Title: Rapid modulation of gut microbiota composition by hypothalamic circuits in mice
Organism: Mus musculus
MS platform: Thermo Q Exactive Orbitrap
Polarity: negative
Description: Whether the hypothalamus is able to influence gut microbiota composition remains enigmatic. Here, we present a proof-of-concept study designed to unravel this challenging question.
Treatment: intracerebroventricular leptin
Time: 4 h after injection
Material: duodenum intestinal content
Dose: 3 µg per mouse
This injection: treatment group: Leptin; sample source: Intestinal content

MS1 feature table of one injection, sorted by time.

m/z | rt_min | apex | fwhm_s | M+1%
227.1407 | 8.62 | 2.6e5 | 19 | -
464.2365 | 8.62 | 2.3e5 | 16 | -
166.9947 | 8.62 | 2.0e5 | 49 | -
442.2670 | 8.62 | 1.7e5 | 26 | -
187.9426 | 8.62 | 1.6e5 | 16 | -
298.1051 | 8.62 | 1.6e5 | 16 | -
169.0516 | 8.62 | 1.5e5 | 42 | -
245.9842 | 8.62 | 1.4e5 | 13 | -
220.0831 | 8.62 | 1.4e5 | 26 | -
557.3309 | 8.62 | 1.0e5 | 13 | -
144.9930 | 8.62 | 1.0e5 | 29 | -
90.9967 | 8.62 | 9.8e4 | 33 | -
82.9466 | 8.62 | 8.9e4 | 42 | -
162.9835 | 8.62 | 7.8e4 | 32 | -
229.9376 | 8.62 | 6.9e4 | 13 | -
100.0048 | 8.62 | 6.8e4 | 36 | -
124.0086 | 8.62 | 6.6e4 | 19 | -
121.0056 | 8.62 | 6.4e4 | 65 | -
137.0255 | 8.62 | 6.1e4 | 45 | -
522.2695 | 8.62 | 5.8e4 | 19 | -
171.0674 | 8.62 | 5.1e4 | 16 | -
159.0674 | 8.62 | 5.0e4 | 45 | -
116.9085 | 8.62 | 4.7e4 | 13 | -
118.9053 | 8.62 | 4.7e4 | 16 | -
126.0209 | 8.62 | 4.7e4 | 23 | -
128.9609 | 8.62 | 4.5e4 | 26 | -
140.0365 | 8.62 | 4.3e4 | 29 | -
137.0369 | 8.62 | 4.2e4 | 29 | -
115.0413 | 8.62 | 3.9e4 | 29 | -
94.9726 | 8.62 | 3.7e4 | 56 | -
127.0050 | 8.62 | 3.7e4 | 19 | -
68.9958 | 8.68 | 6.2e5 | 26 | -
590.2099 | 8.68 | 4.4e5 | 10 | -
71.0139 | 8.68 | 4.0e5 | 52 | -
391.1989 | 8.68 | 2.9e5 | 13 | -
190.9294 | 8.68 | 2.4e5 | 26 | -
443.2511 | 8.68 | 2.1e5 | 19 | -
80.9656 | 8.68 | 1.8e5 | 23 | -
182.9811 | 8.68 | 1.7e5 | 49 | -
229.0063 | 8.68 | 1.3e5 | 36 | -
146.9398 | 8.68 | 7.8e4 | 26 | -
96.0099 | 8.68 | 7.6e4 | 42 | -
398.1525 | 8.68 | 7.1e4 | 29 | -
122.0260 | 8.68 | 4.8e4 | 39 | -
187.0986 | 8.68 | 4.7e4 | 39 | -
183.0553 | 8.68 | 3.2e4 | 26 | -
235.0728 | 8.73 | 7.5e5 | 10 | -
237.1014 | 8.73 | 6.8e5 | 13 | -
401.2407 | 8.73 | 5.9e5 | 29 | 21
352.1647 | 8.73 | 5.4e5 | 13 | -
468.2828 | 8.73 | 4.2e5 | 13 | -
368.1772 | 8.73 | 3.5e5 | 26 | -
578.2466 | 8.73 | 2.6e5 | 13 | -
496.2732 | 8.73 | 2.3e5 | 16 | -
239.0984 | 8.73 | 2.2e5 | 16 | -
405.2144 | 8.73 | 1.9e5 | 19 | -
298.1771 | 8.73 | 1.1e5 | 29 | -
392.1826 | 8.73 | 6.3e4 | 29 | -
343.1990 | 8.78 | 7.5e5 | 13 | -
379.1753 | 8.78 | 5.1e5 | 20 | -
124.0165 | 8.78 | 1.8e5 | 20 | -
328.1876 | 8.78 | 6.2e4 | 23 | -
90.9904 | 8.78 | 5.7e4 | 29 | -
90.9881 | 8.78 | 4.4e4 | 39 | -
358.1983 | 8.84 | 5.6e5 | 13 | -
393.1906 | 8.84 | 4.6e5 | 26 | 17
233.0967 | 8.84 | 3.1e5 | 20 | -
269.1085 | 8.84 | 2.5e5 | 13 | -
384.1364 | 8.84 | 2.1e5 | 13 | -
348.1598 | 8.84 | 1.8e5 | 13 | -
413.2405 | 8.84 | 1.8e5 | 20 | -
244.1191 | 8.84 | 1.5e5 | 16 | -
204.0306 | 8.84 | 1.2e5 | 46 | -
386.1337 | 8.84 | 8.2e4 | 19 | -
177.0415 | 8.84 | 4.6e4 | 39 | -
227.0776 | 8.89 | 7.0e5 | 10 | -
437.2172 | 8.89 | 6.9e5 | 23 | 18
228.0002 | 8.89 | 5.0e5 | 16 | -
423.2013 | 8.89 | 3.8e5 | 20 | -
387.2248 | 8.89 | 3.8e5 | 20 | -
602.3012 | 8.89 | 3.5e5 | 13 | -
425.1629 | 8.89 | 3.1e5 | 10 | -
389.1862 | 8.89 | 2.6e5 | 10 | -
338.1486 | 8.89 | 2.5e5 | 16 | -
467.2273 | 8.89 | 2.5e5 | 23 | -
192.0343 | 8.89 | 2.5e5 | 23 | -
301.0959 | 8.89 | 2.2e5 | 16 | -
245.0069 | 8.89 | 1.8e5 | 26 | -
242.0784 | 8.89 | 1.7e5 | 13 | -
453.2118 | 8.89 | 1.3e5 | 20 | -
175.0732 | 8.89 | 1.3e5 | 20 | -
425.1984 | 8.89 | 1.2e5 | 13 | -
472.2772 | 8.89 | 1.2e5 | 10 | -
248.0341 | 8.89 | 9.3e4 | 19 | -
166.0649 | 8.89 | 7.1e4 | 29 | -
273.0202 | 8.89 | 6.5e4 | 42 | -
187.8617 | 8.89 | 6.4e4 | 23 | -
303.0933 | 8.89 | 6.3e4 | 19 | -
102.0206 | 8.89 | 5.0e4 | 39 | -
272.1613 | 8.95 | 6.3e5 | 13 | -
283.0781 | 8.95 | 6.0e5 | 10 | -
308.1381 | 8.95 | 5.2e5 | 26 | -
344.1828 | 8.95 | 4.6e5 | 13 | -
557.3019 | 8.95 | 4.4e5 | 13 | -
415.2199 | 8.95 | 2.3e5 | 13 | -
431.2511 | 8.95 | 1.6e5 | 23 | -
552.2836 | 8.95 | 1.3e5 | 19 | -
226.0128 | 8.95 | 1.0e5 | 39 | -
118.0523 | 8.95 | 4.7e4 | 46 | -
566.3468 | 9.00 | 5.2e5 | 13 | -
295.6090 | 9.00 | 4.3e5 | 16 | 28
90.9808 | 9.00 | 2.8e5 | 75 | -
428.2514 | 9.06 | 2.0e5 | 13 | -
464.2287 | 9.06 | 1.4e5 | 13 | -
717.2764 | 9.06 | 1.1e5 | 13 | -
528.2851 | 9.11 | 5.1e5 | 13 | -
66.0286 | 9.11 | 2.6e5 | 13 | -
316.1882 | 9.11 | 2.0e5 | 13 | -
500.2714 | 9.11 | 1.5e5 | 13 | -
244.0673 | 9.16 | 5.2e5 | 13 | -
265.1190 | 9.16 | 4.2e5 | 29 | -
154.0587 | 9.16 | 3.2e5 | 10 | -
302.1720 | 9.16 | 2.5e5 | 26 | -
132.9554 | 9.16 | 2.1e5 | 23 | -
516.2884 | 9.16 | 2.0e5 | 16 | -
288.9750 | 9.16 | 1.8e5 | 19 | -
201.0178 | 9.16 | 1.6e5 | 36 | -
310.1350 | 9.16 | 1.5e5 | 36 | -
228.0104 | 9.16 | 1.3e5 | 49 | -
324.0729 | 9.16 | 1.2e5 | 13 | -
248.1139 | 9.16 | 9.9e4 | 23 | -
445.2667 | 9.16 | 8.6e4 | 36 | -
125.0368 | 9.16 | 4.3e4 | 26 | -
190.0552 | 9.16 | 4.0e4 | 19 | -
210.9320 | 9.22 | 7.2e5 | 19 | -
74.9403 | 9.22 | 5.6e5 | 13 | -
309.1125 | 9.22 | 3.8e5 | 10 | -
209.9349 | 9.22 | 2.5e5 | 10 | -
153.8697 | 9.22 | 1.6e5 | 26 | -
200.9554 | 9.22 | 1.5e5 | 42 | -
327.4855 | 9.22 | 1.3e5 | 19 | -
462.9890 | 9.27 | 5.2e5 | 13 | -
106.9238 | 9.27 | 5.1e5 | 16 | -
215.0424 | 9.27 | 3.9e5 | 16 | -
127.9446 | 9.27 | 2.5e5 | 13 | -
92.9286 | 9.27 | 1.9e5 | 23 | -
110.9181 | 9.27 | 1.9e5 | 13 | -
80.9557 | 9.27 | 1.6e5 | 16 | -
146.9682 | 9.27 | 1.3e5 | 13 | -
84.9765 | 9.27 | 1.2e5 | 13 | -
80.9945 | 9.27 | 1.1e5 | 26 | -
187.0202 | 9.27 | 9.6e4 | 23 | -
80.9954 | 9.27 | 6.0e4 | 23 | -
82.9923 | 9.27 | 4.7e4 | 13 | -
80.9656 | 9.32 | 4.4e5 | 13 | -
134.8959 | 9.32 | 2.2e5 | 42 | -
94.9258 | 9.32 | 1.0e5 | 33 | -
155.8668 | 9.32 | 1.0e5 | 23 | -
136.8928 | 9.32 | 1.0e5 | 36 | -
284.1612 | 9.32 | 9.1e4 | 29 | -
199.0384 | 9.38 | 7.1e5 | 13 | -
208.9864 | 9.38 | 7.0e5 | 46 | -
354.1614 | 9.38 | 3.0e5 | 16 | -
135.0324 | 9.38 | 2.6e5 | 29 | -
162.8331 | 9.38 | 2.3e5 | 20 | -
295.1064 | 9.38 | 2.0e5 | 16 | -
197.0229 | 9.38 | 1.8e5 | 23 | -
177.9140 | 9.38 | 1.2e5 | 42 | -
317.0645 | 9.38 | 1.1e5 | 13 | -
96.9705 | 9.38 | 9.0e4 | 29 | -
125.9300 | 9.38 | 5.6e4 | 13 | -
153.0317 | 9.38 | 5.3e4 | 61 | -
245.9843 | 9.43 | 6.8e5 | 16 | -
134.8663 | 9.43 | 6.3e5 | 77 | -
209.0672 | 9.43 | 5.3e5 | 13 | -
68.9958 | 9.43 | 5.1e5 | 13 | -
168.9822 | 9.43 | 5.0e5 | 13 | -
211.0020 | 9.43 | 4.3e5 | 29 | -
160.0448 | 9.43 | 3.7e5 | 100 | -
136.8644 | 9.43 | 3.6e5 | 39 | -
258.1093 | 9.43 | 3.4e5 | 13 | -
223.9004 | 9.43 | 3.3e5 | 30 | -
314.1721 | 9.43 | 2.3e5 | 16 | -
169.0516 | 9.43 | 2.1e5 | 58 | -
423.2015 | 9.43 | 2.1e5 | 26 | -
348.1593 | 9.43 | 1.8e5 | 10 | -
230.9984 | 9.43 | 1.5e5 | 45 | -
212.9992 | 9.43 | 1.4e5 | 39 | -
125.8741 | 9.43 | 9.8e4 | 26 | -
294.0861 | 9.43 | 9.6e4 | 13 | -
205.0359 | 9.43 | 9.3e4 | 120 | -
350.1490 | 9.43 | 7.2e4 | 23 | -
303.0834 | 9.43 | 7.1e4 | 33 | -
180.9006 | 9.43 | 7.0e4 | 29 | -
138.8613 | 9.43 | 5.9e4 | 55 | -
802.5613 | 9.43 | 5.5e4 | 20 | -
124.0166 | 9.43 | 5.3e4 | 23 | -
467.3015 | 9.43 | 5.0e4 | 26 | -
305.0450 | 9.43 | 4.5e4 | 26 | -
145.0630 | 9.43 | 4.4e4 | 26 | -
